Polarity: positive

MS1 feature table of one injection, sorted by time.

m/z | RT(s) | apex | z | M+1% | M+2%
616.577 | 1050 | 4.8e1 | - | - | -
562.531 | 1050 | 4.8e1 | - | - | -
510.494 | 1050 | 3.8e1 | - | - | -
551.531 | 1050 | 3.7e1 | - | - | -
556.578 | 1050 | 2.6e1 | - | - | -
507.457 | 1050 | 1.4e1 | - | - | -
593.583 | 1051 | 4.9e1 | - | - | -
674.662 | 1051 | 4.7e1 | - | - | -
581.578 | 1051 | 4.2e1 | - | - | -
549.516 | 1051 | 3.3e1 | - | - | -
654.604 | 1051 | 3.1e1 | - | - | -
537.506 | 1051 | 2.6e1 | - | - | -
326.877 | 1051 | 2.1e1 | - | - | -
545.489 | 1051 | 1.7e1 | - | - | -
641.589 | 1051 | 1.4e1 | - | - | -
554.568 | 1051 | 5.4e1 | - | - | -
579.570 | 1051 | 4.5e1 | - | - | -
560.518 | 1051 | 3.8e1 | - | - | -
605.589 | 1051 | 3.6e1 | - | - | -
537.515 | 1051 | 3.1e1 | - | - | -
217.107 | 1051 | 2.6e1 | - | - | -
679.685 | 1051 | 2.1e1 | - | - | -
712.674 | 1051 | 2.1e1 | - | - | -
834.712 | 1051 | 1.3e1 | - | - | -
478.443 | 1051 | 1.2e1 | - | - | -
170.095 | 1051 | 1.1e1 | - | - | -
144.985 | 1052 | 5.5e1 | - | - | -
413.272 | 1052 | 4.9e1 | - | - | -
628.579 | 1052 | 3.3e1 | - | - | -
563.538 | 1052 | 3.3e1 | - | - | -
182.191 | 1052 | 3.0e1 | - | - | -
601.552 | 1052 | 2.0e1 | - | - | -
511.499 | 1052 | 1.7e1 | - | - | -
484.490 | 1052 | 1.6e1 | - | - | -
652.665 | 1052 | 5.1e1 | - | - | -
607.594 | 1052 | 5.0e1 | - | - | -
672.645 | 1052 | 4.3e1 | - | - | -
678.697 | 1052 | 4.0e1 | - | - | -
595.603 | 1052 | 3.8e1 | - | - | -
649.651 | 1052 | 3.8e1 | - | - | -
704.710 | 1052 | 3.0e1 | - | - | -
615.551 | 1052 | 2.9e1 | - | - | -
718.717 | 1052 | 2.9e1 | - | - | -
656.611 | 1052 | 2.8e1 | - | - | -
542.558 | 1052 | 2.7e1 | - | - | -
728.690 | 1052 | 2.3e1 | - | - | -
509.477 | 1052 | 1.9e1 | - | - | -
1045.781 | 1052 | 1.3e1 | - | - | -
660.644 | 1053 | 5.4e1 | - | - | -
630.594 | 1053 | 5.2e1 | - | - | -
469.927 | 1053 | 4.3e1 | - | - | -
642.592 | 1053 | 3.8e1 | - | - | -
565.544 | 1053 | 3.7e1 | - | - | -
572.520 | 1053 | 3.4e1 | - | - | -
692.710 | 1053 | 3.2e1 | - | - | -
629.572 | 1053 | 2.1e1 | - | - | -
612.651 | 1053 | 1.9e1 | - | - | -
639.676 | 1053 | 1.8e1 | - | - | -
521.483 | 1053 | 1.7e1 | - | - | -
733.755 | 1053 | 1.5e1 | - | - | -
522.495 | 1053 | 4.6e1 | - | - | -
690.689 | 1053 | 4.1e1 | - | - | -
304.978 | 1053 | 3.0e1 | - | - | -
1221.769 | 1053 | 2.7e1 | - | - | -
573.512 | 1053 | 2.5e1 | - | - | -
673.882 | 1053 | 2.2e1 | - | - | -
124.089 | 1053 | 1.6e1 | - | - | -
422.338 | 1053 | 1.5e1 | - | - | -
273.168 | 1054 | 5.3e1 | - | - | -
692.698 | 1054 | 4.2e1 | - | - | -
338.343 | 1054 | 4.2e1 | - | - | -
526.531 | 1054 | 4.1e1 | - | - | -
595.592 | 1054 | 3.4e1 | - | - | -
626.579 | 1054 | 2.6e1 | - | - | -
587.540 | 1054 | 2.6e1 | - | - | -
112.088 | 1054 | 2.4e1 | - | - | -
520.491 | 1054 | 2.3e1 | - | - | -
677.690 | 1054 | 2.2e1 | - | - | -
726.685 | 1054 | 2.0e1 | - | - | -
544.499 | 1054 | 1.9e1 | - | - | -
522.509 | 1054 | 3.5e1 | - | - | -
670.634 | 1054 | 3.5e1 | - | - | -
563.535 | 1054 | 3.0e1 | - | - | -
605.578 | 1054 | 2.9e1 | - | - | -
560.511 | 1055 | 3.4e1 | - | - | -
537.914 | 1055 | 2.9e1 | - | - | -
686.653 | 1055 | 2.9e1 | - | - | -
684.646 | 1055 | 2.6e1 | - | - | -
694.709 | 1055 | 2.4e1 | - | - | -
525.524 | 1055 | 2.1e1 | - | - | -
656.621 | 1055 | 3.0e1 | - | - | -
561.518 | 1055 | 2.6e1 | - | - | -
539.530 | 1055 | 2.6e1 | - | - | -
687.669 | 1055 | 1.9e1 | - | - | -
506.471 | 1055 | 1.9e1 | - | - | -
613.539 | 1055 | 1.8e1 | - | - | -
530.460 | 1055 | 1.5e1 | - | - | -
259.151 | 1055 | 1.4e1 | - | - | -
584.606 | 1056 | 3.4e1 | - | - | -
326.880 | 1056 | 3.4e1 | - | - | -
612.554 | 1056 | 2.7e1 | - | - | -
130.159 | 1056 | 1.1e1 | - | - | -
102.128 | 1056 | 5.3e1 | - | - | -
562.538 | 1056 | 4.5e1 | - | - | -
617.574 | 1056 | 2.9e1 | - | - | -
559.488 | 1056 | 2.0e1 | - | - | -
447.902 | 1056 | 1.5e1 | - | - | -
538.537 | 1057 | 4.7e1 | - | - | -
617.561 | 1057 | 2.9e1 | - | - | -
186.151 | 1057 | 2.5e1 | - | - | -
680.704 | 1057 | 2.2e1 | - | - | -
666.815 | 1057 | 4.6e1 | - | - | -
633.611 | 1057 | 3.9e1 | - | - | -
690.683 | 1058 | 3.6e1 | - | - | -
338.342 | 1058 | 2.8e1 | - | - | -
698.664 | 1058 | 1.8e1 | - | - | -
537.903 | 1058 | 5.1e1 | - | - | -
576.553 | 1058 | 4.0e1 | - | - | -
637.648 | 1058 | 3.1e1 | - | - | -
1113.766 | 1058 | 2.3e1 | - | - | -
679.699 | 1058 | 2.0e1 | - | - | -
855.826 | 1058 | 1.9e1 | - | - | -
574.538 | 1059 | 4.3e1 | - | - | -
629.567 | 1059 | 2.5e1 | - | - | -
1181.741 | 1059 | 2.2e1 | - | - | -
455.315 | 1059 | 1.8e1 | - | - | -
622.428 | 1059 | 4.7e1 | - | - | -
686.664 | 1059 | 4.2e1 | - | - | -
1081.817 | 1059 | 3.7e1 | - | - | -
579.567 | 1059 | 3.0e1 | - | - | -
642.599 | 1059 | 2.6e1 | - | - | -
1414.708 | 1059 | 2.5e1 | - | - | -
730.713 | 1059 | 2.3e1 | - | - | -
970.701 | 1059 | 2.1e1 | - | - | -
693.711 | 1059 | 2.0e1 | - | - | -
1014.810 | 1059 | 1.7e1 | - | - | -
1221.747 | 1060 | 4.6e1 | - | - | -
530.841 | 1060 | 2.9e1 | - | - | -
645.617 | 1060 | 2.9e1 | - | - | -
1422.843 | 1060 | 2.1e1 | - | - | -
539.540 | 1060 | 2.1e1 | - | - | -
587.518 | 1060 | 2.0e1 | - | - | -
644.911 | 1060 | 2.0e1 | - | - | -
640.668 | 1060 | 1.7e1 | - | - | -
1178.778 | 1060 | 5.1e1 | - | - | -
616.583 | 1060 | 4.1e1 | - | - | -
1074.742 | 1060 | 3.9e1 | - | - | -
273.172 | 1060 | 3.4e1 | - | - | -
1222.723 | 1060 | 3.2e1 | - | - | -
549.509 | 1060 | 2.9e1 | - | - | -
771.844 | 1060 | 2.8e1 | - | - | -
1414.678 | 1060 | 2.4e1 | - | - | -
691.679 | 1060 | 2.4e1 | - | - | -
535.497 | 1060 | 1.9e1 | - | - | -
854.806 | 1060 | 1.9e1 | - | - | -
722.421 | 1060 | 1.8e1 | - | - | -
545.485 | 1060 | 1.6e1 | - | - | -
273.164 | 1061 | 5.3e1 | - | - | -
688.666 | 1061 | 3.9e1 | - | - | -
536.508 | 1061 | 3.8e1 | - | - | -
1450.710 | 1061 | 3.1e1 | - | - | -
1278.722 | 1061 | 3.0e1 | - | - | -
684.631 | 1061 | 2.8e1 | - | - | -
773.813 | 1061 | 2.8e1 | - | - | -
1346.705 | 1061 | 2.5e1 | - | - | -
1043.809 | 1061 | 2.1e1 | - | - | -
841.785 | 1061 | 2.1e1 | - | - | -
712.895 | 1061 | 2.1e1 | - | - | -
1038.678 | 1061 | 2.0e1 | - | - | -
786.817 | 1061 | 1.9e1 | - | - | -
442.311 | 1061 | 1.7e1 | - | - | -
1007.758 | 1061 | 1.5e1 | - | - | -
1013.833 | 1061 | 4.4e1 | - | - | -
1421.803 | 1061 | 3.3e1 | - | - | -
625.625 | 1061 | 3.3e1 | - | - | -
614.571 | 1061 | 2.8e1 | - | - | -
1197.760 | 1061 | 1.5e1 | - | - | -
537.912 | 1062 | 5.6e1 | - | - | -
938.766 | 1062 | 5.3e1 | - | - | -
644.609 | 1062 | 4.8e1 | - | - | -
1246.775 | 1062 | 4.6e1 | - | - | -
674.653 | 1062 | 4.2e1 | - | - | -
652.674 | 1062 | 4.1e1 | - | - | -
1314.764 | 1062 | 3.8e1 | - | - | -
565.544 | 1062 | 3.4e1 | - | - | -
589.543 | 1062 | 2.8e1 | - | - | -
977.768 | 1062 | 2.8e1 | - | - | -
242.930 | 1062 | 2.6e1 | - | - | -
712.668 | 1062 | 1.7e1 | - | - | -
1315.746 | 1062 | 1.5e1 | - | - | -
1210.714 | 1062 | 3.6e1 | - | - | -
605.574 | 1062 | 3.2e1 | - | - | -
1285.761 | 1062 | 2.8e1 | - | - | -
1045.778 | 1062 | 2.4e1 | - | - | -
822.975 | 1062 | 2.4e1 | - | - | -
673.641 | 1062 | 2.3e1 | - | - | -
598.825 | 1062 | 2.2e1 | - | - | -
871.781 | 1062 | 1.9e1 | - | - | -
1217.782 | 1063 | 3.3e1 | - | - | -
631.590 | 1063 | 2.8e1 | - | - | -
520.491 | 1063 | 2.7e1 | - | - | -
1143.719 | 1063 | 2.1e1 | - | - | -
583.592 | 1063 | 2.0e1 | - | - | -
582.849 | 1063 | 1.6e1 | - | - | -
554.574 | 1063 | 4.7e1 | - | - | -
619.596 | 1063 | 3.9e1 | - | - | -
1006.760 | 1063 | 3.8e1 | - | - | -
841.809 | 1063 | 3.2e1 | - | - | -
909.786 | 1063 | 3.1e1 | - | - | -
586.537 | 1063 | 2.9e1 | - | - | -
773.794 | 1063 | 2.8e1 | - | - | -
680.687 | 1063 | 2.7e1 | - | - | -
573.512 | 1063 | 2.5e1 | - | - | -
732.746 | 1063 | 2.2e1 | - | - | -
446.893 | 1063 | 2.2e1 | - | - | -
550.536 | 1064 | 5.1e1 | - | - | -
945.841 | 1064 | 4.7e1 | - | - | -
548.512 | 1064 | 4.2e1 | - | - | -
522.497 | 1064 | 3.1e1 | - | - | -
546.495 | 1064 | 3.0e1 | - | - | -
431.920 | 1064 | 2.5e1 | - | - | -
567.886 | 1064 | 2.2e1 | - | - | -
602.567 | 1064 | 4.4e1 | - | - | -
441.299 | 1064 | 4.3e1 | - | - | -
658.624 | 1064 | 4.3e1 | - | - | -
628.569 | 1064 | 3.9e1 | - | - | -
1013.819 | 1064 | 3.4e1 | - | - | -
563.527 | 1064 | 3.2e1 | - | - | -
510.498 | 1064 | 2.6e1 | - | - | -
597.616 | 1064 | 2.2e1 | - | - | -
1179.778 | 1064 | 1.8e1 | - | - | -
598.832 | 1064 | 1.7e1 | - | - | -
580.588 | 1065 | 5.5e1 | 1 | 52 | -
576.549 | 1065 | 5.5e1 | - | - | -
607.589 | 1065 | 4.5e1 | - | - | -
524.521 | 1065 | 3.4e1 | - | - | -
551.528 | 1065 | 3.0e1 | - | - | -
326.874 | 1065 | 2.4e1 | - | - | -
496.489 | 1065 | 2.4e1 | - | - | -
612.530 | 1065 | 2.1e1 | - | - | -
1106.687 | 1065 | 1.8e1 | - | - | -
401.942 | 1065 | 5.2e1 | - | - | -
526.528 | 1065 | 3.9e1 | - | - | -
567.570 | 1065 | 3.3e1 | - | - | -
666.671 | 1065 | 3.3e1 | - | - | -
537.516 | 1065 | 2.6e1 | - | - | -
541.546 | 1065 | 2.4e1 | - | - | -
512.512 | 1065 | 2.0e1 | - | - | -
632.607 | 1066 | 5.5e1 | - | - | -
568.576 | 1066 | 5.3e1 | - | - | -
644.611 | 1066 | 4.4e1 | - | - | -
540.547 | 1066 | 3.9e1 | - | - | -
603.566 | 1066 | 2.9e1 | - | - | -
534.496 | 1066 | 2.8e1 | - | - | -
656.609 | 1066 | 2.8e1 | - | - | -
338.339 | 1066 | 2.7e1 | - | - | -
572.520 | 1066 | 2.5e1 | - | - | -
698.656 | 1066 | 2.2e1 | - | - | -
494.470 | 1066 | 2.1e1 | - | - | -
909.803 | 1066 | 1.9e1 | - | - | -
471.331 | 1066 | 1.9e1 | - | - | -
145.988 | 1066 | 1.8e1 | - | - | -
545.476 | 1066 | 1.6e1 | - | - | -
624.637 | 1067 | 4.7e1 | - | - | -
678.684 | 1067 | 4.5e1 | - | - | -
666.820 | 1067 | 4.1e1 | - | - | -
1221.749 | 1067 | 3.8e1 | - | - | -
647.633 | 1067 | 3.2e1 | - | - | -
577.549 | 1067 | 3.0e1 | - | - | -
706.732 | 1067 | 2.8e1 | - | - | -
508.483 | 1067 | 2.6e1 | - | - | -
823.505 | 1067 | 2.1e1 | - | - | -
519.459 | 1067 | 1.9e1 | - | - | -
660.640 | 1067 | 5.4e1 | 1 | 49 | -
574.530 | 1067 | 4.5e1 | - | - | -
588.547 | 1067 | 4.4e1 | - | - | -
630.599 | 1067 | 4.4e1 | - | - | -
605.583 | 1067 | 3.9e1 | - | - | -
663.660 | 1067 | 3.9e1 | - | - | -
614.556 | 1067 | 3.6e1 | - | - | -
670.624 | 1067 | 3.0e1 | - | - | -
684.635 | 1067 | 2.6e1 | - | - | -
525.526 | 1067 | 2.4e1 | - | - | -
773.809 | 1067 | 2.4e1 | - | - | -
593.581 | 1068 | 4.4e1 | - | - | -
672.630 | 1068 | 3.6e1 | - | - | -
561.506 | 1068 | 3.1e1 | - | - | -
649.647 | 1069 | 3.3e1 | - | - | -
685.640 | 1069 | 2.2e1 | - | - | -
102.507 | 1069 | 4.7e1 | - | - | -
137.968 | 1070 | 4.8e1 | - | - | -
183.967 | 1070 | 3.9e1 | - | - | -
251.882 | 1070 | 2.8e1 | - | - | -
240.892 | 1070 | 5.2e1 | - | - | -
283.907 | 1070 | 3.4e1 | - | - | -
280.910 | 1070 | 2.7e1 | - | - | -
342.814 | 1071 | 4.0e1 | - | - | -
166.984 | 1071 | 1.3e1 | - | - | -
358.811 | 1071 | 5.2e1 | - | - | -
446.718 | 1071 | 3.3e1 | - | - | -
272.877 | 1071 | 3.1e1 | - | - | -
178.994 | 1071 | 2.5e1 | - | - | -
224.989 | 1071 | 2.4e1 | - | - | -
185.982 | 1072 | 1.1e1 | - | - | -
458.739 | 1072 | 4.1e1 | - | - | -
339.822 | 1072 | 1.8e1 | - | - | -
139.924 | 1072 | 1.3e1 | - | - | -
546.646 | 1073 | 2.3e1 | - | - | -
312.808 | 1073 | 4.8e1 | - | - | -
172.960 | 1073 | 4.3e1 | - | - | -
212.884 | 1073 | 3.2e1 | - | - | -
217.866 | 1073 | 3.1e1 | - | - | -
374.785 | 1073 | 2.8e1 | - | - | -
398.742 | 1073 | 2.3e1 | - | - | -
215.892 | 1073 | 2.1e1 | - | - | -
311.818 | 1073 | 1.8e1 | - | - | -
352.845 | 1073 | 1.4e1 | - | - | -
441.735 | 1073 | 1.3e1 | - | - | -
370.834 | 1074 | 5.4e1 | - | - | -
131.932 | 1074 | 4.9e1 | - | - | -
133.929 | 1074 | 3.1e1 | - | - | -
174.955 | 1074 | 2.9e1 | - | - | -
214.897 | 1074 | 2.7e1 | - | - | -
286.889 | 1074 | 4.1e1 | - | - | -
475.733 | 1074 | 2.1e1 | - | - | -
487.774 | 1074 | 1.4e1 | - | - | -
129.956 | 1075 | 2.3e1 | - | - | -
100.014 | 1075 | 1.2e1 | - | - | -
145.937 | 1075 | 4.1e1 | - | - | -
420.784 | 1075 | 3.1e1 | - | - | -
131.974 | 1075 | 2.0e1 | - | - | -
521.703 | 1075 | 1.7e1 | - | - | -
156.970 | 1076 | 5.3e1 | - | - | -
270.892 | 1076 | 5.0e1 | - | - | -
139.968 | 1076 | 4.3e1 | - | - | -
359.813 | 1076 | 1.4e1 | - | - | -
122.966 | 1076 | 1.2e1 | - | - | -
110.519 | 1076 | 3.3e1 | - | - | -
137.990 | 1076 | 2.9e1 | - | - | -
176.978 | 1076 | 1.9e1 | - | - | -
494.803 | 1076 | 1.7e1 | - | - | -
230.888 | 1076 | 1.4e1 | - | - | -
109.022 | 1077 | 1.7e1 | - | - | -
246.861 | 1077 | 2.4e1 | - | - | -
414.746 | 1078 | 3.6e1 | - | - | -
112.961 | 1079 | 4.8e1 | - | - | -
304.893 | 1079 | 2.2e1 | - | - | -
127.455 | 1079 | 2.0e1 | - | - | -
187.961 | 1079 | 1.9e1 | - | - | -
387.823 | 1079 | 1.6e1 | - | - | -
431.753 | 1079 | 1.1e1 | - | - | -
137.961 | 1079 | 1.0e1 | - | - | -
293.852 | 1079 | 2.8e1 | - | - | -
309.844 | 1079 | 2.7e1 | - | - | -
140.959 | 1079 | 2.6e1 | - | - | -
117.938 | 1079 | 2.5e1 | - | - | -
133.971 | 1079 | 2.3e1 | - | - | -
206.435 | 1079 | 2.2e1 | - | - | -
351.874 | 1079 | 1.5e1 | - | - | -
403.800 | 1079 | 1.0e1 | - | - | -
386.827 | 1080 | 3.7e1 | - | - | -
131.969 | 1080 | 2.6e1 | - | - | -
117.935 | 1080 | 2.5e1 | - | - | -
185.921 | 1080 | 2.5e1 | - | - | -
654.639 | 1080 | 1.3e1 | - | - | -
159.967 | 1080 | 5.5e1 | - | - | -
185.964 | 1080 | 4.4e1 | - | - | -
236.947 | 1080 | 3.6e1 | - | - | -
426.862 | 1080 | 1.8e1 | - | - | -
225.897 | 1080 | 1.5e1 | - | - | -
117.963 | 1080 | 1.3e1 | - | - | -
412.757 | 1081 | 1.7e1 | - | - | -
127.965 | 1081 | 1.7e1 | - | - | -
132.965 | 1081 | 1.4e1 | - | - | -
153.953 | 1081 | 1.1e1 | - | - | -
334.871 | 1081 | 5.6e1 | - | - | -
426.853 | 1081 | 1.9e1 | - | - | -
134.479 | 1081 | 1.3e1 | - | - | -
311.853 | 1081 | 1.2e1 | - | - | -
338.847 | 1082 | 4.6e1 | - | - | -
404.815 | 1082 | 1.1e1 | - | - | -
246.869 | 1082 | 3.4e1 | - | - | -
276.890 | 1082 | 2.0e1 | - | - | -
110.521 | 1083 | 2.4e1 | - | - | -
201.004 | 1083 | 1.7e1 | - | - | -
415.758 | 1083 | 1.6e1 | - | - | -
146.980 | 1083 | 1.3e1 | - | - | -
127.458 | 1083 | 1.3e1 | - | - | -
148.973 | 1083 | 1.1e1 | - | - | -
597.648 | 1083 | 1.1e1 | - | - | -
144.986 | 1083 | 2.6e1 | - | - | -
185.917 | 1083 | 2.1e1 | - | - | -
453.786 | 1083 | 1.8e1 | - | - | -
199.990 | 1083 | 1.5e1 | - | - | -
414.743 | 1084 | 4.5e1 | - | - | -
166.452 | 1084 | 1.4e1 | - | - | -
307.863 | 1084 | 1.4e1 | - | - | -
410.778 | 1085 | 2.4e1 | - | - | -
125.471 | 1085 | 2.1e1 | - | - | -
165.450 | 1085 | 4.7e1 | - | - | -
